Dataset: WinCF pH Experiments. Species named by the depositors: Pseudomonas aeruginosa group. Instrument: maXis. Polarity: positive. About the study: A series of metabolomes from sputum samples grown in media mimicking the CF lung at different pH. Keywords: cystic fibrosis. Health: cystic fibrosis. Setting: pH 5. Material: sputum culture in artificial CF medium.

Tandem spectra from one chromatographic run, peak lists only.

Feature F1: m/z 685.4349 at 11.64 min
- mid-size peaks, 5 to 30%: 641.427; 630.489; 561.078; 552.317; 518.469; 432.681; 325.117; 322.281; 315.127; 313.189; 301.153; 295.109; 280.262; 279.231; 268.296; 262.129; 260.164; 247.187; 246.159; 235.164; 235.130; 226.057; 221.114; 208.121; 207.128; 204.126; 184.095; 173.065; 166.092; 158.142; 157.007; 136.087; 132.100; 109.103; 105.040
- big peaks, over 30%: 685.434

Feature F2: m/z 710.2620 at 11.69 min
- small peaks, up to 5%: 686.241; 670.314; 665.461; 653.206; 640.327; 589.343; 552.347; 516.521; 483.277; 415.101; 395.367; 383.202; 310.326; 263.147
- mid-size peaks, 5 to 30%: 710.266; 708.261; 672.227; 671.235; 670.234; 664.459; 663.447; 644.604; 644.241; 633.944; 607.393; 566.559; 551.331; 495.268; 404.926; 325.250; 286.312; 243.798; 205.096
- big peaks, over 30%: 669.238; 668.241; 667.237

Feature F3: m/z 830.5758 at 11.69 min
- mid-size peaks, 5 to 30%: 828.677; 828.564; 827.619; 827.565; 826.536; 813.517; 770.565; 689.654; 603.523; 600.183; 553.421; 454.311; 446.317; 383.256; 364.186; 356.072; 355.150; 337.131; 335.187; 334.154; 333.199; 310.186; 295.126; 279.258; 264.264; 256.101; 244.168; 186.073; 185.074; 176.907; 166.096; 165.105; 153.136; 86.059
- big peaks, over 30%: 830.575; 184.073

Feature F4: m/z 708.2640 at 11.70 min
- small peaks, up to 5%: 706.657; 706.484; 705.802; 705.461; 689.715; 685.254; 668.389; 667.744; 667.368; 666.211; 665.046; 663.962; 604.245; 596.365; 566.553; 495.262; 457.289; 357.179; 338.258; 274.195; 247.165; 237.186; 206.119
- mid-size peaks, 5 to 30%: 687.241; 670.243; 668.729; 665.452; 664.456; 663.450; 659.593; 607.389; 565.558
- big peaks, over 30%: 708.259; 669.237; 668.241; 667.237

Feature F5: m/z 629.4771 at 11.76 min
- mid-size peaks, 5 to 30%: 627.576; 627.501; 627.443; 626.648; 616.647; 615.502; 594.571; 574.378; 519.339; 509.553; 466.526; 376.226; 375.251; 373.241; 341.208; 335.253; 317.210; 315.032; 313.265; 299.159; 298.297; 276.088; 265.215; 264.264; 247.259; 241.078; 219.215; 213.005; 211.054; 201.167; 195.114; 177.055; 167.067; 151.108; 133.078
- big peaks, over 30%: 629.474

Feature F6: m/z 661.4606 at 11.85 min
- mid-size peaks, 5 to 30%: 659.557; 659.497; 658.613; 611.581; 550.347; 549.332; 545.345; 517.537; 495.280; 437.223; 431.359; 422.243; 415.250; 339.297; 292.268; 291.225; 288.190; 282.283; 265.179; 265.114; 264.262; 260.172; 249.132; 235.130; 226.085; 225.085; 205.105; 198.228; 153.086; 135.113; 135.090; 128.078; 127.111; 117.091; 95.085
- big peaks, over 30%: 661.463

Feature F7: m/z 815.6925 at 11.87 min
- mid-size peaks, 5 to 30%: 813.744; 812.565; 810.668; 699.505; 664.811; 645.549; 602.503; 589.391; 531.514; 529.389; 491.258; 483.167; 445.499; 445.176; 445.121; 443.244; 431.348; 413.325; 406.227; 400.196; 389.202; 366.340; 276.154; 269.098; 264.271; 263.234; 254.139; 229.134; 220.146; 203.091; 185.078; 184.117; 125.133; 124.997; 101.069
- big peaks, over 30%: 184.073

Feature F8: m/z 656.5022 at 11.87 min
- mid-size peaks, 5 to 30%: 653.550; 613.560; 607.553; 570.554; 485.359; 477.309; 373.232; 369.203; 348.242; 334.249; 319.228; 319.174; 317.208; 317.103; 314.179; 308.340; 291.202; 282.122; 279.265; 264.264; 261.168; 246.138; 227.083; 226.081; 225.221; 207.062; 197.081; 189.056; 179.072; 171.070; 151.071; 150.106; 123.093; 95.089
- big peaks, over 30%: 656.495; 225.076

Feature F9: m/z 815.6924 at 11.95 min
- mid-size peaks, 5 to 30%: 815.691; 794.475; 784.583; 696.483; 673.602; 655.366; 647.537; 645.519; 634.583; 551.489; 501.295; 476.408; 466.524; 443.314; 417.168; 389.220; 316.186; 308.286; 292.196; 283.053; 277.119; 217.156; 205.098; 186.080; 185.079; 182.140; 175.005; 163.850; 162.958; 139.032; 137.874; 133.080; 124.087; 113.056; 104.101
- big peaks, over 30%: 184.073

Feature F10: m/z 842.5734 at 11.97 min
- mid-size peaks, 5 to 30%: 839.669; 831.385; 805.799; 783.567; 782.545; 773.614; 661.451; 656.598; 655.559; 576.340; 478.318; 472.291; 397.218; 391.274; 382.224; 366.167; 365.183; 364.174; 346.166; 328.161; 318.168; 310.156; 309.184; 309.159; 283.150; 281.300; 244.158; 240.192; 207.998; 200.118; 185.162; 177.112; 124.081; 111.061
- big peaks, over 30%: 842.575; 184.070

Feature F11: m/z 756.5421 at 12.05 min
- mid-size peaks, 5 to 30%: 754.571; 753.077; 697.503; 696.510; 647.459; 601.522; 534.570; 529.444; 483.203; 473.421; 467.329; 341.303; 323.171; 302.134; 274.138; 268.860; 259.145; 251.093; 246.148; 244.090; 243.081; 235.204; 227.092; 190.061; 184.074; 182.095; 168.104; 159.907; 131.106; 124.087; 118.083; 116.073; 98.031
- big peaks, over 30%: 756.540; 320.149; 225.077

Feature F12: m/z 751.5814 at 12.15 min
- mid-size peaks, 5 to 30%: 749.550; 748.540; 747.503; 710.515; 576.384; 463.237; 451.282; 450.286; 363.291; 354.292; 338.162; 321.150; 320.196; 313.274; 312.219; 305.196; 302.138; 297.271; 293.166; 282.172; 275.131; 274.140; 265.267; 264.120; 256.132; 253.071; 233.144; 223.092; 185.075; 184.073; 181.047; 153.089; 148.073; 110.066; 92.919
- big peaks, over 30%: 320.147

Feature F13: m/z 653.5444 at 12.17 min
- mid-size peaks, 5 to 30%: 650.637; 634.647; 632.621; 602.517; 523.569; 467.334; 355.212; 337.200; 337.067; 306.214; 282.279; 265.269; 265.128; 254.139; 252.266; 247.181; 243.086; 236.126; 226.078; 220.172; 208.079; 207.067; 192.135; 190.124; 189.057; 148.084; 143.083; 131.075; 124.086; 119.088; 107.087; 86.094; 82.064
- big peaks, over 30%: 264.269; 264.121; 225.074

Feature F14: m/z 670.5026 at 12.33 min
- mid-size peaks, 5 to 30%: 668.403; 667.393; 592.517; 561.370; 559.379; 558.459; 558.384; 532.552; 497.401; 446.249; 393.168; 386.410; 376.221; 311.293; 303.199; 302.144; 268.146; 261.169; 239.063; 238.246; 230.140; 205.039; 204.138; 202.126; 193.109; 181.042; 175.079; 165.051; 161.139; 160.051; 144.165; 138.131; 125.006; 120.095; 118.084
- big peaks, over 30%: 670.500

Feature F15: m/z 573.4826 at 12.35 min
- big peaks, over 30%: 573.482; 571.599; 571.470; 571.281; 570.625; 556.469; 531.326; 527.429; 464.298; 463.305; 409.346; 345.329; 317.914; 314.208; 311.180; 301.218; 297.196; 291.188; 277.146; 276.137; 270.305; 270.256; 227.206; 199.058; 182.051; 181.051; 178.167; 166.171; 146.913; 141.093; 124.087; 111.040; 107.087; 90.054; 81.071; 65.084

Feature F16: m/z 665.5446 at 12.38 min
- mid-size peaks, 5 to 30%: 663.751; 663.508; 663.332; 662.635; 624.566; 517.402; 382.237; 370.372; 309.279; 296.141; 295.139; 284.182; 282.282; 278.133; 264.268; 250.141; 238.111; 230.116; 228.229; 225.081; 209.112; 203.122; 202.122; 177.132; 175.087; 174.125; 151.115; 128.126; 123.120; 121.064; 109.078
- big peaks, over 30%: 662.461; 294.131; 277.128; 276.122; 204.137

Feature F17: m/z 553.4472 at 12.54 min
- mid-size peaks, 5 to 30%: 553.454; 541.816; 512.563; 510.545; 493.566; 492.553; 465.536; 464.537; 452.732; 432.022; 373.321; 306.156; 298.353; 298.297; 286.180; 284.287; 283.323; 282.313; 277.034; 264.270; 259.241; 240.273; 226.265; 182.052; 156.980; 154.065; 124.935; 115.037; 104.069; 101.073; 95.088
- big peaks, over 30%: 551.634; 550.626; 509.555; 508.547; 181.048

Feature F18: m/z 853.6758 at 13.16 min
- mid-size peaks, 5 to 30%: 851.674; 850.676; 850.624; 849.576; 819.337; 794.767; 792.585; 791.574; 785.531; 764.453; 724.736; 711.673; 711.631; 689.628; 674.645; 671.622; 670.606; 591.597; 544.542; 509.572; 440.285; 388.260; 331.177; 275.236; 223.972; 205.101; 189.162; 177.110; 175.113; 133.083; 120.965; 86.097
- big peaks, over 30%: 853.670; 795.602; 794.596; 184.075

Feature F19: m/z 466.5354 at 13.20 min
- small peaks, up to 5%: 410.425; 289.188; 236.196
- mid-size peaks, 5 to 30%: 463.423; 425.243; 424.461; 422.195; 409.129; 364.095; 333.250; 331.218; 326.187; 323.057; 314.109; 298.345; 273.150; 273.058; 271.320; 271.159; 271.065; 266.187; 266.129; 254.282; 242.847; 242.286; 239.987; 196.099; 184.074; 162.102; 158.999; 151.074; 149.019; 130.089; 109.074; 97.075
- big peaks, over 30%: 466.538

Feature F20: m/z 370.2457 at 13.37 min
- mid-size peaks, 5 to 30%: 345.994; 329.953; 327.081; 324.325; 324.144; 313.179; 312.195; 291.888; 272.851; 272.161; 270.280; 268.265; 264.956; 254.141; 252.952; 248.163; 240.967; 232.117; 231.135; 217.072; 215.064; 190.091; 189.125; 189.092; 188.980; 182.871; 172.099; 165.113; 160.973; 148.087; 147.115; 130.995; 125.089; 115.962; 107.062
- big peaks, over 30%: 124.086
